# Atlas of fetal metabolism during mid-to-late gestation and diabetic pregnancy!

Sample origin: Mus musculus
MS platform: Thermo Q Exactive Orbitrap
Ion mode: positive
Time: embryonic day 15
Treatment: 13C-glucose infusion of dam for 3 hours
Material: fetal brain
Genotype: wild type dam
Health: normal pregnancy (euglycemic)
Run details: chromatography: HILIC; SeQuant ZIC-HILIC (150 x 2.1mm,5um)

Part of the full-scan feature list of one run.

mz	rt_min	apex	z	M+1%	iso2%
268.1031	19.48	4.5e3	-	-	-
254.0632	19.48	4.3e3	-	-	-
432.8862	19.48	4.1e3	-	-	-
100.0396	19.48	4.0e3	-	-	-
352.9197	19.48	3.9e3	-	-	-
150.0265	19.48	3.7e3	-	-	-
321.9119	19.54	6.1e3	-	-	-
200.1642	19.54	3.6e3	-	-	-
340.0405	19.54	3.5e3	-	-	-
203.9554	19.60	3.0e4	-	-	-
212.0531	19.60	1.3e4	-	-	-
163.0326	19.60	1.1e4	-	-	-
222.9459	19.60	8.7e3	-	-	-
144.0428	19.60	6.4e3	-	-	-
462.8820	19.60	4.3e3	-	-	-
471.8823	19.60	3.6e3	-	-	-
212.0628	19.65	4.3e4	-	-	-
219.9824	19.65	3.9e4	-	-	-
218.9482	19.65	1.9e4	-	-	-
538.8383	19.65	6.2e3	-	-	-
200.2009	19.65	4.3e3	-	-	-
82.0143	19.65	4.0e3	-	-	-
214.9388	19.65	4.0e3	-	-	-
171.0887	19.72	4.9e3	-	-	-
159.9955	19.72	3.0e3	-	-	-
196.1176	19.77	4.4e3	-	-	-
212.1254	19.83	2.8e4	-	-	-
240.0475	19.83	7.9e3	-	-	-
187.9447	19.83	4.9e3	-	-	-
188.0916	19.83	4.4e3	-	-	-
204.1594	19.83	3.8e3	-	-	-
250.9328	19.89	4.7e3	-	-	-
212.1281	20.01	5.1e4	1	7	-
145.0187	20.01	2.0e4	-	-	-
118.1002	20.01	6.2e3	-	-	-
360.9014	20.01	5.3e3	-	-	-
405.1983	20.01	4.3e3	-	-	-
223.9859	20.01	3.3e3	-	-	-
117.1024	20.06	5.4e3	-	-	-
104.0990	20.06	4.4e3	-	-	-
112.0507	20.06	4.3e3	-	-	-
300.1939	20.06	4.1e3	-	-	-
139.9820	20.06	3.8e3	-	-	-
221.0737	20.06	3.5e3	-	-	-
154.0860	20.06	3.4e3	-	-	-
178.9560	20.06	3.2e3	-	-	-
313.9541	20.12	5.1e3	-	-	-
334.9603	20.12	3.9e3	-	-	-
454.8685	20.12	3.4e3	-	-	-
127.0753	20.12	3.3e3	-	-	-
275.9774	20.18	6.7e3	-	-	-
288.1950	20.18	4.6e3	-	-	-
112.0759	20.18	3.5e3	-	-	-
91.0543	20.18	3.5e3	-	-	-
298.9589	20.18	3.3e3	-	-	-
117.0911	20.24	3.8e3	-	-	-
258.9282	20.24	3.4e3	-	-	-
202.9179	20.30	3.7e3	-	-	-
201.9727	20.36	4.2e3	-	-	-
286.2006	20.36	3.8e3	-	-	-
118.0908	20.36	3.7e3	-	-	-
212.1754	20.42	5.3e4	-	-	-
216.0476	20.42	1.2e4	-	-	-
151.0864	20.42	3.6e3	-	-	-
336.9516	20.42	3.5e3	-	-	-
224.0753	20.42	3.4e3	-	-	-
217.9496	20.48	8.4e3	-	-	-
245.0194	20.48	7.4e3	-	-	-
123.0071	20.48	4.4e3	-	-	-
189.1228	20.48	4.3e3	-	-	-
184.1331	20.48	4.0e3	-	-	-
169.0857	20.48	3.9e3	-	-	-
121.9731	20.48	3.7e3	-	-	-
212.0589	20.60	4.1e4	-	-	-
87.0445	20.60	3.5e3	-	-	-
143.0701	20.65	4.0e3	-	-	-
99.0556	20.65	3.7e3	-	-	-
172.1693	20.65	3.5e3	-	-	-
253.9664	20.65	3.4e3	-	-	-
89.1078	20.71	1.5e5	-	-	-
212.0737	20.71	9.5e3	-	-	-
212.1179	20.71	9.1e3	-	-	-
294.0244	20.71	8.5e3	-	-	-
150.0264	20.71	3.4e3	-	-	-
72.0814	20.77	3.4e4	-	-	-
120.0237	20.77	1.6e4	-	-	-
257.9668	20.77	7.2e3	-	-	-
80.0251	20.77	3.5e3	-	-	-
212.1367	20.82	1.3e4	-	-	-
196.1175	20.82	4.7e3	-	-	-
319.9290	20.82	3.9e3	-	-	-
212.1205	20.88	5.6e3	-	-	-
113.0599	20.88	5.2e3	-	-	-
199.0140	20.88	5.1e3	-	-	-
225.1225	20.88	3.4e3	-	-	-
188.1755	20.94	4.8e4	-	-	-
274.9433	20.94	1.9e4	-	-	-
196.9666	20.94	1.3e4	-	-	-
102.0133	20.94	7.8e3	-	-	-
187.1324	20.94	4.1e3	-	-	-
200.2009	20.94	3.7e3	-	-	-
112.0759	20.94	3.4e3	-	-	-
139.0177	20.99	1.6e5	-	-	-
164.0666	20.99	1.1e5	1	4	14
273.9594	20.99	6.6e4	-	-	-
198.0007	20.99	3.8e4	-	-	-
180.0441	20.99	3.5e4	-	-	-
274.9933	20.99	3.4e4	-	-	-
297.9594	20.99	3.4e4	-	-	-
142.0054	20.99	2.7e4	-	-	-
269.0039	20.99	2.2e4	-	-	-
157.0283	20.99	1.6e4	-	-	-
178.9684	20.99	1.5e4	-	-	-
300.9224	20.99	1.4e4	-	-	-
165.0672	20.99	1.2e4	-	-	-
180.0025	20.99	9.8e3	-	-	-
274.9588	20.99	8.2e3	-	-	-
375.9244	20.99	8.0e3	-	-	-
124.0412	20.99	8.0e3	-	-	-
325.9597	20.99	8.0e3	-	-	-
180.0863	20.99	7.0e3	-	-	-
437.8971	20.99	7.0e3	-	-	-
223.0500	20.99	6.6e3	-	-	-
118.0524	20.99	5.6e3	-	-	-
138.0704	20.99	5.5e3	-	-	-
217.0065	20.99	5.5e3	-	-	-
355.9455	20.99	5.3e3	-	-	-
124.0039	20.99	5.2e3	-	-	-
536.8623	20.99	5.0e3	-	-	-
299.9558	20.99	4.9e3	-	-	-
330.2012	20.99	4.9e3	-	-	-
192.1592	20.99	4.6e3	-	-	-
332.0527	20.99	4.6e3	-	-	-
308.9989	20.99	4.5e3	-	-	-
167.1469	20.99	4.3e3	-	-	-
204.1595	20.99	4.2e3	-	-	-
421.3209	20.99	4.1e3	-	-	-
177.0856	20.99	4.0e3	-	-	-
375.9016	20.99	3.5e3	-	-	-
284.2940	20.99	3.4e3	-	-	-
337.9399	21.05	6.8e3	-	-	-
90.1111	21.05	6.8e3	-	-	-
335.9061	21.05	5.8e3	-	-	-
232.1646	21.05	4.3e3	-	-	-
174.1487	21.05	4.2e3	-	-	-
122.9698	21.05	3.8e3	-	-	-
116.1071	21.05	3.7e3	-	-	-
178.9560	21.05	3.6e3	-	-	-
133.0971	21.11	1.8e4	-	-	-
198.1231	21.11	4.7e3	-	-	-
298.9588	21.11	4.1e3	-	-	-
190.1821	21.11	4.0e3	-	-	-
458.8846	21.11	3.8e3	-	-	-
316.9904	21.11	3.6e3	-	-	-
197.0166	21.17	9.3e4	-	-	-
212.0595	21.17	2.8e4	-	-	-
189.1786	21.17	6.2e3	-	-	-
462.8816	21.17	3.8e3	-	-	-
219.9708	21.23	9.6e3	-	-	-
200.9505	21.23	3.7e3	-	-	-
297.9475	21.29	4.7e3	-	-	-
445.0541	21.29	4.0e3	-	-	-
175.9897	21.29	3.7e3	-	-	-
275.9412	21.29	3.7e3	-	-	-
240.9183	21.29	3.3e3	-	-	-
212.0120	21.34	5.1e4	-	-	-
125.0379	21.34	9.4e3	-	-	-
212.1142	21.34	7.4e3	-	-	-
171.0538	21.34	3.9e3	-	-	-
161.0499	21.34	3.6e3	-	-	-
260.9969	21.40	1.2e4	-	-	-
171.0887	21.40	5.2e3	-	-	-
271.0897	21.40	4.9e3	-	-	-
252.9902	21.40	3.6e3	-	-	-
156.9452	21.46	3.0e3	-	-	-
203.9932	21.52	7.7e3	-	-	-
180.0616	21.52	6.2e3	-	-	-
233.9672	21.57	2.0e4	-	-	-
203.0062	21.57	7.9e3	-	-	-
251.9928	21.57	5.7e3	-	-	-
254.0630	21.57	4.4e3	-	-	-
277.9568	21.69	1.5e4	-	-	-
156.0025	21.69	1.4e4	-	-	-
223.9858	21.69	4.0e3	-	-	-
212.1776	21.75	5.3e4	-	-	-
212.1281	21.75	5.1e4	-	-	-
212.0645	21.75	1.9e4	-	-	-
215.9732	21.75	1.6e4	-	-	-
218.9838	21.75	7.5e3	-	-	-
118.1004	21.75	5.5e3	-	-	-
281.9699	21.75	4.8e3	-	-	-
143.0107	21.75	4.4e3	-	-	-
212.0584	21.81	3.7e4	-	-	-
212.0750	21.81	8.3e3	-	-	-
118.0057	21.81	6.3e3	-	-	-
216.1229	21.81	4.0e3	-	-	-
104.0989	21.81	3.9e3	-	-	-
159.1014	21.81	3.2e3	-	-	-
336.9518	21.81	3.2e3	-	-	-
212.0139	21.86	5.7e4	-	-	-
195.9826	21.86	3.8e4	-	-	-
173.0167	21.86	3.7e4	-	-	-
251.9776	21.86	2.6e4	-	-	-
247.9825	21.86	1.4e4	-	-	-
174.0131	21.86	9.0e3	-	-	-
341.9370	21.86	7.1e3	-	-	-
118.0503	21.86	6.1e3	-	-	-
188.0240	21.86	5.6e3	-	-	-
100.0246	21.86	5.4e3	-	-	-
260.9425	21.86	5.2e3	-	-	-
175.9897	21.86	4.6e3	-	-	-
155.9815	21.86	3.5e3	-	-	-
161.0919	21.86	3.5e3	-	-	-
250.9936	21.92	5.1e4	-	-	-
453.9018	21.92	1.1e4	-	-	-
437.9238	21.92	6.9e3	-	-	-
277.9689	21.92	5.5e3	-	-	-
331.9435	21.92	4.0e3	-	-	-
334.9603	21.92	3.9e3	-	-	-
200.2008	21.92	3.6e3	-	-	-
199.9798	21.98	1.3e4	-	-	-
419.9142	21.98	8.6e3	-	-	-
263.9600	21.98	7.1e3	-	-	-
288.1951	21.98	4.3e3	-	-	-
206.1022	21.98	4.0e3	-	-	-
254.0630	21.98	3.8e3	-	-	-
112.0507	21.98	3.7e3	-	-	-
174.1487	21.98	3.7e3	-	-	-
212.1256	22.04	3.8e4	-	-	-
199.9958	22.04	1.8e4	-	-	-
116.0021	22.04	7.4e3	-	-	-
256.1743	22.04	6.4e3	-	-	-
244.1171	22.04	5.6e3	-	-	-
84.0449	22.04	4.9e3	-	-	-
415.9147	22.04	4.5e3	-	-	-
162.0451	22.10	1.2e4	-	-	-
159.0075	22.10	7.6e3	-	-	-
212.0494	22.10	6.6e3	-	-	-
259.9622	22.10	5.4e3	-	-	-
143.0700	22.10	3.9e3	-	-	-
213.0641	22.10	3.8e3	-	-	-
137.0808	22.10	3.3e3	-	-	-
141.0507	22.16	3.9e4	-	-	-
95.0399	22.16	1.5e4	-	-	-
143.0483	22.16	6.4e3	-	-	-
164.0244	22.16	6.0e3	-	-	-
179.0274	22.16	5.0e3	-	-	-
162.9979	22.16	4.3e3	-	-	-
232.1176	22.16	3.5e3	-	-	-
212.1798	22.22	2.7e4	-	-	-
304.9861	22.22	5.9e3	-	-	-
119.0397	22.27	1.3e5	-	-	-
139.0292	22.27	1.2e4	-	-	-
403.9367	22.27	9.1e3	-	-	-
155.9900	22.27	8.7e3	-	-	-
282.9245	22.27	7.0e3	-	-	-
224.0754	22.27	5.7e3	-	-	-
191.0272	22.27	5.2e3	-	-	-
129.0910	22.27	4.5e3	-	-	-
182.0234	22.33	6.4e4	-	-	-
121.0189	22.33	2.5e4	-	-	-
163.0291	22.33	2.0e4	-	-	-
275.9560	22.33	4.9e3	-	-	-
87.0445	22.33	3.8e3	-	-	-
177.0857	22.33	3.6e3	-	-	-
201.9725	22.33	3.4e3	-	-	-
212.1307	22.39	3.8e4	-	-	-
174.0007	22.39	3.5e4	-	-	-
135.0666	22.39	3.1e4	-	-	-
140.9969	22.39	1.8e4	-	-	-
168.0435	22.39	8.9e3	-	-	-
96.0240	22.39	4.7e3	-	-	-
192.1592	22.39	3.4e3	-	-	-
166.0460	22.44	6.0e4	-	-	-
282.9724	22.44	8.0e3	-	-	-
162.0758	22.44	7.7e3	-	-	-
284.9873	22.44	5.8e3	-	-	-
213.1800	22.44	3.6e3	-	-	-
104.0990	22.44	3.5e3	-	-	-
196.0391	22.50	5.5e3	-	-	-
312.9995	22.50	4.4e3	-	-	-
195.9769	22.56	1.1e4	-	-	-
178.9927	22.56	5.5e3	-	-	-
143.0302	22.56	5.3e3	-	-	-
195.0049	22.56	4.9e3	-	-	-
226.0972	22.56	4.1e3	-	-	-
300.2010	22.56	4.0e3	-	-	-
212.0613	22.62	5.2e4	-	-	-
97.9917	22.62	4.6e4	-	-	-
197.0087	22.62	1.5e4	-	-	-
198.0968	22.62	1.5e4	-	-	-
182.0287	22.62	8.1e3	-	-	-
212.9853	22.62	4.9e3	-	-	-
142.0517	22.62	4.6e3	-	-	-
260.9115	22.62	4.2e3	-	-	-
256.9751	22.62	3.9e3	-	-	-
137.9837	22.68	5.0e4	-	-	-
162.9288	22.68	4.2e4	-	-	-
122.0063	22.68	3.6e4	-	-	-
120.9723	22.68	3.1e4	-	-	-
136.9497	22.68	2.2e4	-	-	-
96.9576	22.68	1.9e4	-	-	-
275.0903	22.68	1.6e4	-	-	-
239.9636	22.68	1.4e4	-	-	-
304.9362	22.68	1.1e4	-	-	-
220.9190	22.68	6.1e3	-	-	-
177.9933	22.68	5.1e3	-	-	-
212.0159	22.73	3.7e4	-	-	-
291.0678	22.73	2.3e4	-	-	-
290.0338	22.73	1.7e4	-	-	-
274.0563	22.73	1.5e4	-	-	-
356.0050	22.73	8.3e3	-	-	-
257.1527	22.79	7.9e4	-	-	-
212.1756	22.79	6.3e4	-	-	-
460.2682	22.79	1.6e4	-	-	-
126.0526	22.79	1.2e4	-	-	-
202.0683	22.79	1.1e4	-	-	-
388.2107	22.79	9.3e3	-	-	-
234.9175	22.79	8.3e3	-	-	-
284.1961	22.85	4.6e4	-	-	-
351.9364	22.85	4.2e4	-	-	-
304.2475	22.85	3.5e4	-	-	-
339.2633	22.85	3.5e4	-	-	-
374.9024	22.85	2.8e4	-	-	-
418.8921	22.85	2.6e4	-	-	-
306.2994	22.85	1.6e4	-	-	-
428.2745	22.85	1.5e4	-	-	-
212.0331	22.85	1.3e4	-	-	-
350.3257	22.85	1.3e4	-	-	-
212.0720	22.85	1.1e4	-	-	-
408.3672	22.85	9.6e3	-	-	-
287.2213	22.85	9.2e3	-	-	-
296.0508	22.85	7.7e3	-	-	-
432.2371	22.90	1.5e5	1	27	-
278.2109	22.90	1.5e5	1	16	-
290.2683	22.90	1.4e5	1	17	-
415.2105	22.90	9.4e4	1	28	-
295.2374	22.90	7.9e4	1	18	-
250.0505	22.90	7.7e4	-	-	-
212.0840	22.90	5.9e4	-	-	-
205.0858	22.90	5.5e4	-	-	-
209.0686	22.90	4.2e4	-	-	-
258.2422	22.90	4.1e4	-	-	-
346.9811	22.90	3.8e4	-	-	-
447.9133	22.90	3.6e4	-	-	-
222.1486	22.90	3.5e4	-	-	-
256.0584	22.90	3.5e4	-	-	-
375.9365	22.90	3.3e4	-	-	-
244.2266	22.90	3.3e4	-	-	-
288.2526	22.90	3.1e4	-	-	-
332.2787	22.90	3.0e4	-	-	-
267.2060	22.90	2.9e4	-	-	-
378.8997	22.90	2.9e4	-	-	-
318.2995	22.90	2.5e4	-	-	-
432.8846	22.90	2.3e4	-	-	-
212.0528	22.90	2.2e4	-	-	-
166.0861	22.90	2.0e4	-	-	-
373.9442	22.90	2.0e4	-	-	-
262.2373	22.90	2.0e4	-	-	-
381.2965	22.90	1.9e4	-	-	-
316.2839	22.90	1.9e4	-	-	-
293.2216	22.90	1.9e4	-	-	-
445.9168	22.90	1.9e4	-	-	-
545.9979	22.90	1.9e4	-	-	-
452.8800	22.90	1.9e4	-	-	-
246.1959	22.90	1.8e4	-	-	-
230.2109	22.90	1.7e4	-	-	-
212.1083	22.90	1.6e4	-	-	-
394.3520	22.90	1.6e4	-	-	-
318.9380	22.90	1.6e4	-	-	-
219.0985	22.90	1.5e4	-	-	-
286.2736	22.90	1.5e4	-	-	-
313.1891	22.90	1.4e4	-	-	-
249.1849	22.90	1.4e4	-	-	-
212.1151	22.90	1.4e4	-	-	-
438.3779	22.90	1.3e4	-	-	-
311.9442	22.90	1.3e4	-	-	-
316.1874	22.90	1.3e4	-	-	-
348.3099	22.90	1.3e4	-	-	-
201.1847	22.90	1.3e4	-	-	-
268.1900	22.90	1.3e4	-	-	-
315.1486	22.90	1.3e4	-	-	-
335.1567	22.90	1.2e4	-	-	-
240.1955	22.90	1.2e4	-	-	-
213.1845	22.90	1.1e4	-	-	-
166.9748	22.90	1.1e4	-	-	-
299.2576	22.90	1.1e4	-	-	-
482.4042	22.90	1.1e4	-	-	-
256.9828	22.90	1.0e4	-	-	-
280.9832	22.90	9.0e3	-	-	-
283.2625	22.90	8.7e3	-	-	-
285.1800	22.90	8.1e3	-	-	-
268.1032	22.90	7.4e3	-	-	-
260.2214	22.90	7.3e3	-	-	-
242.1746	22.90	6.9e3	-	-	-
149.0232	22.95	1.6e5	1	9	-
117.0700	22.95	9.7e4	-	-	-
238.1797	22.95	9.1e4	1	15	-
383.2167	22.95	7.9e4	1	20	-
330.1692	22.95	5.7e4	1	22	-
